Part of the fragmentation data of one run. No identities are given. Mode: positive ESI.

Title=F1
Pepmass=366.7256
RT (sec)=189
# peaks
mz 83.0437 abund 34
mz 89.0570 abund 47
mz 104.0782 abund 24
mz 133.0805 abund 84
mz 144.0782 abund 100
mz 155.1009 abund 24
mz 160.0969 abund 26
mz 177.1096 abund 33
mz 358.2105 abund 59
mz 365.2059 abund 25

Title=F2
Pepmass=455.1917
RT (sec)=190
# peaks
mz 126.0342 abund 14
mz 173.0528 abund 11
mz 191.1458 abund 18
mz 209.1589 abund 22
mz 293.1758 abund 16
mz 369.1534 abund 38
mz 439.1808 abund 12
mz 453.1748 abund 13
mz 453.2092 abund 34
mz 455.1966 abund 100

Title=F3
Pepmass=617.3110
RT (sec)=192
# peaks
mz 132.0461 abund 18
mz 160.0708 abund 22
mz 177.0587 abund 36
mz 199.0483 abund 17
mz 292.1053 abund 20
mz 317.0719 abund 26
mz 337.2343 abund 21
mz 421.3203 abund 20
mz 466.6603 abund 17
mz 617.3077 abund 100

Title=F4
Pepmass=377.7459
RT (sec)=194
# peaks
mz 89.0557 abund 84
mz 103.0714 abund 78
mz 133.0834 abund 100
mz 133.1246 abund 19
mz 147.1005 abund 52
mz 160.0703 abund 17
mz 177.1119 abund 55
mz 211.8445 abund 17
mz 371.3818 abund 19
mz 375.2376 abund 39

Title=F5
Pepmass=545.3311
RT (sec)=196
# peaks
mz 148.0705 abund 15
mz 207.0679 abund 36
mz 282.1601 abund 17
mz 301.0712 abund 20
mz 345.2951 abund 15
mz 397.1948 abund 17
mz 463.2624 abund 18
mz 525.2706 abund 17
mz 526.5088 abund 20
mz 545.3270 abund 100

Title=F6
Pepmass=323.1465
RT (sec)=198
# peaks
mz 155.0528 abund 11
mz 162.1497 abund 11
mz 174.0699 abund 18
mz 182.1194 abund 14
mz 207.0641 abund 20
mz 207.0879 abund 15
mz 249.1105 abund 13
mz 256.0726 abund 19
mz 277.0686 abund 11
mz 323.1471 abund 100

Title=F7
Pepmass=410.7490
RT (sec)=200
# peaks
mz 89.0559 abund 39
mz 103.0721 abund 65
mz 133.0864 abund 87
mz 147.0987 abund 38
mz 195.1110 abund 35
mz 217.1280 abund 34
mz 218.0971 abund 36
mz 232.1270 abund 49
mz 377.1333 abund 35
mz 402.2344 abund 100

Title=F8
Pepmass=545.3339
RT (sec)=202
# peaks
mz 85.0241 abund 8
mz 191.1504 abund 7
mz 221.1894 abund 7
mz 242.1440 abund 8
mz 251.1189 abund 9
mz 366.2697 abund 7
mz 423.1568 abund 7
mz 543.2365 abund 16
mz 543.3188 abund 34
mz 545.3298 abund 100

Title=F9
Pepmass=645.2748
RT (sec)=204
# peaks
mz 192.0887 abund 3
mz 282.1779 abund 3
mz 285.1282 abund 3
mz 304.1389 abund 4
mz 331.1324 abund 3
mz 483.2217 abund 12
mz 484.2179 abund 4
mz 641.6233 abund 3
mz 642.3913 abund 3
mz 645.2718 abund 100

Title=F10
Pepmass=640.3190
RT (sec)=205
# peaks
mz 93.0664 abund 10
mz 124.0790 abund 6
mz 250.0975 abund 9
mz 281.1765 abund 100
mz 282.1752 abund 13
mz 299.1884 abund 11
mz 316.0613 abund 7
mz 331.0823 abund 36
mz 332.0909 abund 7
mz 637.1677 abund 7

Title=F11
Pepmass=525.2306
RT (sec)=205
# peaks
mz 110.1008 abund 14
mz 261.2598 abund 12
mz 275.2088 abund 14
mz 307.2692 abund 15
mz 327.2901 abund 15
mz 361.0871 abund 16
mz 481.2413 abund 18
mz 523.1766 abund 12
mz 523.3009 abund 24
mz 525.2302 abund 100

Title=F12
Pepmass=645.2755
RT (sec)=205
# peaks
mz 174.0619 abund 4
mz 182.0244 abund 3
mz 250.0959 abund 6
mz 251.1672 abund 3
mz 281.1705 abund 4
mz 283.1785 abund 3
mz 303.1356 abund 4
mz 331.1257 abund 5
mz 483.2230 abund 13
mz 645.2753 abund 100

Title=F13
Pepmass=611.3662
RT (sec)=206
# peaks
mz 81.0656 abund 38
mz 123.1132 abund 29
mz 137.1307 abund 62
mz 273.2530 abund 31
mz 279.2654 abund 33
mz 291.2670 abund 72
mz 307.2653 abund 32
mz 309.2793 abund 84
mz 327.2909 abund 100
mz 609.3489 abund 36

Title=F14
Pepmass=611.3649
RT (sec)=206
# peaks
mz 109.0975 abund 29
mz 121.0975 abund 30
mz 137.1299 abund 29
mz 289.2539 abund 70
mz 291.2679 abund 75
mz 307.2671 abund 73
mz 309.2811 abund 67
mz 325.2732 abund 60
mz 327.2943 abund 100
mz 328.2992 abund 28

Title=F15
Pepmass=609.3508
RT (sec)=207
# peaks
mz 109.0991 abund 22
mz 123.1142 abund 29
mz 165.1285 abund 22
mz 277.2509 abund 23
mz 289.2529 abund 86
mz 290.2575 abund 29
mz 303.0897 abund 26
mz 307.2641 abund 100
mz 308.2706 abund 35
mz 325.2786 abund 30

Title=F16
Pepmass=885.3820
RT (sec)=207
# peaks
mz 146.0567 abund 11
mz 157.0924 abund 16
mz 177.0571 abund 14
mz 216.0640 abund 11
mz 217.1353 abund 13
mz 260.0991 abund 11
mz 261.0999 abund 15
mz 300.1307 abund 12
mz 330.1479 abund 38
mz 885.3807 abund 100

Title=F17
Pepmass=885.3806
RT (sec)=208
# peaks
mz 118.0633 abund 4
mz 146.0592 abund 8
mz 157.0974 abund 5
mz 260.1017 abund 4
mz 261.1221 abund 5
mz 303.0974 abund 3
mz 330.1494 abund 7
mz 355.1221 abund 4
mz 385.1813 abund 6
mz 885.3790 abund 100

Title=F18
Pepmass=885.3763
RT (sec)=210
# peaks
mz 89.0575 abund 17
mz 131.0440 abund 12
mz 147.1011 abund 12
mz 185.0930 abund 15
mz 217.1337 abund 16
mz 235.1570 abund 13
mz 277.1350 abund 16
mz 312.1421 abund 18
mz 870.5580 abund 16
mz 885.3815 abund 100

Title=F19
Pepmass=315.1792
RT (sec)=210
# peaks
mz 106.0661 abund 4
mz 120.0473 abund 5
mz 149.0563 abund 7
mz 178.0941 abund 5
mz 185.1192 abund 6
mz 215.0154 abund 5
mz 282.0537 abund 5
mz 292.1365 abund 7
mz 313.1578 abund 9
mz 315.1778 abund 100

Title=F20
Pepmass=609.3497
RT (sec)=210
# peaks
mz 165.1271 abund 28
mz 169.1199 abund 23
mz 177.1162 abund 17
mz 289.2548 abund 18
mz 307.2666 abund 100
mz 308.2733 abund 38
mz 323.2614 abund 17
mz 324.2631 abund 22
mz 325.2745 abund 18
mz 327.2870 abund 29

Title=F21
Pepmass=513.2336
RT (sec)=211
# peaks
mz 121.0982 abund 17
mz 177.0483 abund 12
mz 300.2183 abund 11
mz 351.1394 abund 9
mz 369.1599 abund 13
mz 438.1308 abund 10
mz 451.2220 abund 15
mz 467.2292 abund 10
mz 511.2164 abund 17
mz 513.2296 abund 100

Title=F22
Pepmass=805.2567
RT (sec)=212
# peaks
mz 149.0605 abund 25
mz 153.0150 abund 28
mz 153.0538 abund 47
mz 195.0638 abund 32
mz 225.0882 abund 14
mz 311.0928 abund 44
mz 495.1392 abund 23
mz 497.1451 abund 100
mz 498.1476 abund 30
mz 539.1585 abund 14

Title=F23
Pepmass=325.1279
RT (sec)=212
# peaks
mz 145.0186 abund 13
mz 156.0331 abund 13
mz 158.0929 abund 13
mz 165.0131 abund 13
mz 183.1247 abund 16
mz 191.1223 abund 22
mz 200.1314 abund 30
mz 251.1830 abund 14
mz 293.8084 abund 14
mz 325.1231 abund 100

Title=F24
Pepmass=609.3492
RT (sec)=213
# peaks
mz 95.0819 abund 29
mz 121.0985 abund 23
mz 123.1151 abund 35
mz 137.1320 abund 29
mz 289.2516 abund 39
mz 290.2591 abund 25
mz 303.0850 abund 31
mz 307.2688 abund 100
mz 308.2623 abund 42
mz 325.2736 abund 46

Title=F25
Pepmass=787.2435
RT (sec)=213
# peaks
mz 85.0240 abund 22
mz 147.0629 abund 19
mz 279.0589 abund 29
mz 311.0923 abund 100
mz 312.0902 abund 53
mz 351.0691 abund 17
mz 479.1419 abund 69
mz 641.1849 abund 18
mz 784.3539 abund 28
mz 785.4510 abund 25

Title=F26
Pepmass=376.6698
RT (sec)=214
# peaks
mz 155.1024 abund 4
mz 219.0885 abund 5
mz 272.1347 abund 4
mz 288.1361 abund 6
mz 292.1295 abund 6
mz 341.1591 abund 4
mz 354.6570 abund 45
mz 355.1602 abund 13
mz 367.6615 abund 8
mz 376.6688 abund 100

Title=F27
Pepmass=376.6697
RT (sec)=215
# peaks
mz 178.1152 abund 6
mz 207.0558 abund 6
mz 223.0750 abund 8
mz 252.0689 abund 6
mz 292.1355 abund 11
mz 345.6765 abund 8
mz 352.1785 abund 7
mz 354.6581 abund 51
mz 355.1504 abund 11
mz 376.6681 abund 100

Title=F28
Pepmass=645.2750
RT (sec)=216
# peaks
mz 167.1037 abund 5
mz 177.0556 abund 8
mz 243.1152 abund 13
mz 271.1048 abund 6
mz 285.1183 abund 11
mz 296.1041 abund 5
mz 301.1168 abund 8
mz 303.1321 abund 13
mz 483.2177 abund 10
mz 645.2769 abund 100

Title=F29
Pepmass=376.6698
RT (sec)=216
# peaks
mz 136.0538 abund 4
mz 184.0874 abund 3
mz 204.0696 abund 4
mz 314.1473 abund 6
mz 321.1332 abund 3
mz 332.1458 abund 4
mz 354.6558 abund 49
mz 355.1622 abund 7
mz 362.6697 abund 6
mz 376.6706 abund 100

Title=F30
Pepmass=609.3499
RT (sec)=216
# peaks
mz 123.1156 abund 34
mz 151.1117 abund 32
mz 153.1268 abund 46
mz 289.2505 abund 75
mz 303.0858 abund 33
mz 305.2452 abund 33
mz 307.2698 abund 100
mz 308.2697 abund 41
mz 323.2542 abund 33
mz 325.2775 abund 33

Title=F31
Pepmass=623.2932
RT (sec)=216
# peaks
mz 119.0875 abund 22
mz 207.0550 abund 17
mz 281.1741 abund 100
mz 282.1761 abund 45
mz 289.2567 abund 18
mz 299.1853 abund 50
mz 300.1870 abund 20
mz 323.2611 abund 34
mz 376.6709 abund 33
mz 540.0267 abund 18

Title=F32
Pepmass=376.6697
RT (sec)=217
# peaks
mz 105.0634 abund 2
mz 305.0220 abund 2
mz 306.1460 abund 3
mz 313.1536 abund 2
mz 354.6589 abund 17
mz 355.1603 abund 15
mz 367.6628 abund 6
mz 367.6963 abund 2
mz 368.1618 abund 4
mz 376.6708 abund 100

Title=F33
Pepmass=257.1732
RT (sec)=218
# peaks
mz 105.0315 abund 11
mz 197.1149 abund 10
mz 239.1723 abund 4
mz 241.1789 abund 7
mz 257.1741 abund 100

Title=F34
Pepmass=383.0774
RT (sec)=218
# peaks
mz 99.0800 abund 8
mz 105.0319 abund 39
mz 117.0884 abund 27
mz 175.1172 abund 19
mz 175.1384 abund 47
mz 232.0791 abund 11
mz 233.1746 abund 21
mz 360.2329 abund 11
mz 367.2694 abund 100
mz 383.0797 abund 9

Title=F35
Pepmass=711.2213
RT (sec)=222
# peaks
mz 332.0576 abund 4
mz 347.0803 abund 5
mz 348.0760 abund 4
mz 375.0753 abund 31
mz 390.0984 abund 12
mz 405.1181 abund 100
mz 406.1230 abund 32
mz 407.1306 abund 5
mz 524.7437 abund 4
mz 554.2433 abund 4

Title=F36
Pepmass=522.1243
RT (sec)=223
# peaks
mz 121.1005 abund 10
mz 133.0854 abund 16
mz 209.1508 abund 14
mz 217.1317 abund 8
mz 239.2023 abund 9
mz 274.0714 abund 100
mz 275.0780 abund 21
mz 512.8163 abund 8
mz 520.2865 abund 9
mz 522.1252 abund 66

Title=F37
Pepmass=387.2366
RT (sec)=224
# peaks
mz 89.0557 abund 1
mz 149.0556 abund 1
mz 160.0755 abund 1
mz 177.0705 abund 1
mz 225.0373 abund 1
mz 283.1219 abund 1
mz 367.6720 abund 1
mz 368.2726 abund 1
mz 369.0941 abund 1
mz 387.2375 abund 100

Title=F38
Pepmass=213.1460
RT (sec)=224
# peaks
mz 84.9560 abund 5
mz 89.0553 abund 3
mz 161.9984 abund 2
mz 192.0641 abund 4
mz 195.1225 abund 13
mz 211.1669 abund 3
mz 213.1466 abund 100

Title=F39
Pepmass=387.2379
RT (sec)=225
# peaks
mz 174.1387 abund 1
mz 177.0540 abund 2
mz 183.0743 abund 1
mz 202.0717 abund 1
mz 269.1370 abund 3
mz 276.1856 abund 1
mz 297.0647 abund 1
mz 367.2527 abund 1
mz 368.2787 abund 1
mz 387.2375 abund 100

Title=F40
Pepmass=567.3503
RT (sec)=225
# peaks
mz 105.0145 abund 17
mz 127.0377 abund 17
mz 167.0812 abund 17
mz 224.1001 abund 17
mz 242.1162 abund 26
mz 249.0590 abund 23
mz 355.1965 abund 43
mz 426.2614 abund 15
mz 454.2733 abund 18
mz 567.3545 abund 100

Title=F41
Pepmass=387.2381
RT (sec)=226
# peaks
mz 150.0089 abund 2
mz 161.1016 abund 2
mz 173.0157 abund 2
mz 177.0311 abund 2
mz 269.1447 abund 4
mz 287.1261 abund 3
mz 321.1300 abund 2
mz 342.1042 abund 2
mz 371.2415 abund 2
mz 387.2378 abund 100

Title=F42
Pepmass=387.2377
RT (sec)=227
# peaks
mz 98.9782 abund 4
mz 177.1243 abund 4
mz 219.0146 abund 3
mz 244.0327 abund 3
mz 269.1324 abund 5
mz 346.0819 abund 5
mz 367.2495 abund 4
mz 368.0707 abund 6
mz 385.2104 abund 7
mz 387.2382 abund 100

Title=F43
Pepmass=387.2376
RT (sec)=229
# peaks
mz 131.0306 abund 8
mz 133.1028 abund 8
mz 143.0134 abund 10
mz 154.0753 abund 9
mz 237.0294 abund 10
mz 263.1033 abund 8
mz 335.1209 abund 11
mz 368.0696 abund 9
mz 385.1777 abund 9
mz 387.2355 abund 100

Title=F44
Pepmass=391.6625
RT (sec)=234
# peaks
mz 127.0362 abund 6
mz 207.0193 abund 8
mz 241.1103 abund 7
mz 259.1144 abund 7
mz 266.1184 abund 7
mz 369.1598 abund 9
mz 382.6620 abund 17
mz 383.1621 abund 10
mz 389.2551 abund 9
mz 391.6651 abund 100

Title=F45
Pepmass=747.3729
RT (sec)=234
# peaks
mz 374.6685 abund 11
mz 383.6790 abund 100
mz 384.1790 abund 30
mz 692.3690 abund 11
mz 705.3858 abund 9
mz 720.3737 abund 18
mz 722.3841 abund 31
mz 723.3837 abund 16
mz 732.3711 abund 17
mz 747.3680 abund 43

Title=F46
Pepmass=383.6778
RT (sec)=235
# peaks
mz 130.0622 abund 3
mz 136.0686 abund 2
mz 298.1331 abund 2
mz 326.6715 abund 3
mz 354.6765 abund 2
mz 368.6700 abund 4
mz 374.6711 abund 14
mz 375.1730 abund 5
mz 376.6752 abund 2
mz 383.6775 abund 100

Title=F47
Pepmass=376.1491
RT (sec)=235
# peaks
mz 130.0638 abund 18
mz 142.0592 abund 3
mz 143.0895 abund 3
mz 171.0670 abund 3
mz 181.0280 abund 4
mz 219.0311 abund 3
mz 225.0317 abund 3
mz 312.1148 abund 5
mz 327.1329 abund 4
mz 376.1486 abund 100

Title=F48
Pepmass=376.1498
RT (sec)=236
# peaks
mz 130.0649 abund 27
mz 131.0708 abund 3
mz 170.0599 abund 6
mz 179.0770 abund 2
mz 246.0821 abund 2
mz 254.0966 abund 2
mz 285.0518 abund 3
mz 293.1347 abund 4
mz 374.1685 abund 5
mz 376.1478 abund 100

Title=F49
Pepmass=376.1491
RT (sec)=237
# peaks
mz 109.0239 abund 6
mz 110.0103 abund 5
mz 130.0633 abund 40
mz 155.0976 abund 5
mz 170.0624 abund 7
mz 197.0168 abund 5
mz 267.0650 abund 6
mz 293.1338 abund 6
mz 331.6566 abund 6
mz 376.1513 abund 100

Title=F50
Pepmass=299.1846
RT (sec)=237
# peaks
mz 137.0904 abund 20
mz 165.0961 abund 22
mz 168.9739 abund 21
mz 193.1183 abund 21
mz 207.1373 abund 21
mz 211.1436 abund 24
mz 234.0376 abund 26
mz 249.1158 abund 28
mz 283.1741 abund 26
mz 297.1657 abund 100

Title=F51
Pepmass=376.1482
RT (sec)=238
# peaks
mz 130.0620 abund 21
mz 153.0569 abund 11
mz 158.0912 abund 11
mz 185.0361 abund 11
mz 207.0141 abund 11
mz 229.0737 abund 11
mz 298.0645 abund 11
mz 323.1136 abund 12
mz 337.0110 abund 11
mz 376.1472 abund 100

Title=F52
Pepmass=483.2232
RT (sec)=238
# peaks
mz 159.1122 abund 8
mz 293.1757 abund 7
mz 305.9554 abund 7
mz 308.1223 abund 9
mz 376.1514 abund 7
mz 388.1757 abund 8
mz 389.1570 abund 10
mz 427.2089 abund 9
mz 481.6869 abund 8
mz 483.2203 abund 100

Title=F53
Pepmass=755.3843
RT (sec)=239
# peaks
mz 165.0902 abund 100
mz 166.0941 abund 20
mz 187.0957 abund 10
mz 269.1785 abund 16
mz 305.1065 abund 10
mz 345.0683 abund 22
mz 346.0592 abund 10
mz 444.1329 abund 12
mz 489.3220 abund 53
mz 507.3229 abund 13

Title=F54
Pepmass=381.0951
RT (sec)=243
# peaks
mz 121.0955 abund 11
mz 135.0806 abund 9
mz 282.1721 abund 8
mz 292.0719 abund 8
mz 334.7610 abund 10
mz 338.9723 abund 8
mz 346.1471 abund 10
mz 366.0778 abund 10
mz 379.0954 abund 16
mz 381.0998 abund 100

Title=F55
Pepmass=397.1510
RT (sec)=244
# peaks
mz 133.0856 abund 12
mz 151.1151 abund 11
mz 158.9969 abund 10
mz 161.0925 abund 10
mz 163.1168 abund 10
mz 217.0961 abund 12
mz 284.1249 abund 11
mz 325.1322 abund 17
mz 350.6508 abund 11
mz 397.1455 abund 100

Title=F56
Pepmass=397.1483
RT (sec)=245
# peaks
mz 95.0736 abund 10
mz 163.0546 abund 10
mz 197.1047 abund 9
mz 219.0136 abund 12
mz 236.1676 abund 10
mz 291.1050 abund 10
mz 325.1280 abund 9
mz 363.1801 abund 9
mz 381.3110 abund 10
mz 397.1511 abund 100

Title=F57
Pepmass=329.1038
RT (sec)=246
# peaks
mz 199.0223 abund 7
mz 267.0670 abund 6
mz 271.0677 abund 6
mz 283.0630 abund 11
mz 285.0771 abund 12
mz 295.0545 abund 10
mz 299.0552 abund 26
mz 313.0717 abund 6
mz 314.0771 abund 9
mz 329.1043 abund 100

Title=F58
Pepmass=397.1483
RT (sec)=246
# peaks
mz 133.1019 abund 6
mz 137.0547 abund 5
mz 170.0612 abund 5
mz 175.1471 abund 5
mz 244.0236 abund 5
mz 289.1812 abund 7
mz 303.0760 abund 9
mz 325.1241 abund 14
mz 363.1354 abund 5
mz 397.1451 abund 100

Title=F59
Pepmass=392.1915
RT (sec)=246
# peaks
mz 99.0422 abund 100
mz 143.0940 abund 14
mz 177.0400 abund 11
mz 199.1451 abund 12
mz 242.9478 abund 13
mz 253.1460 abund 14
mz 268.1727 abund 18
mz 281.0812 abund 12
mz 289.1972 abund 19
mz 381.1724 abund 14

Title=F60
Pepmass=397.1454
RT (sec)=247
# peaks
mz 189.0068 abund 8
mz 217.0566 abund 11
mz 220.2360 abund 10
mz 262.9856 abund 9
mz 277.0984 abund 11
mz 311.0402 abund 8
mz 317.1601 abund 8
mz 325.1252 abund 8
mz 339.1415 abund 11
mz 397.1492 abund 100

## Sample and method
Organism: Citrus sinensis
Acquired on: maXis 4G
Extract: ethanol (100%)
Material: leaf
Dataset: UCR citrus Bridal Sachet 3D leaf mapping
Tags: citrus, orange, HLB, greening, leaf
MassIVE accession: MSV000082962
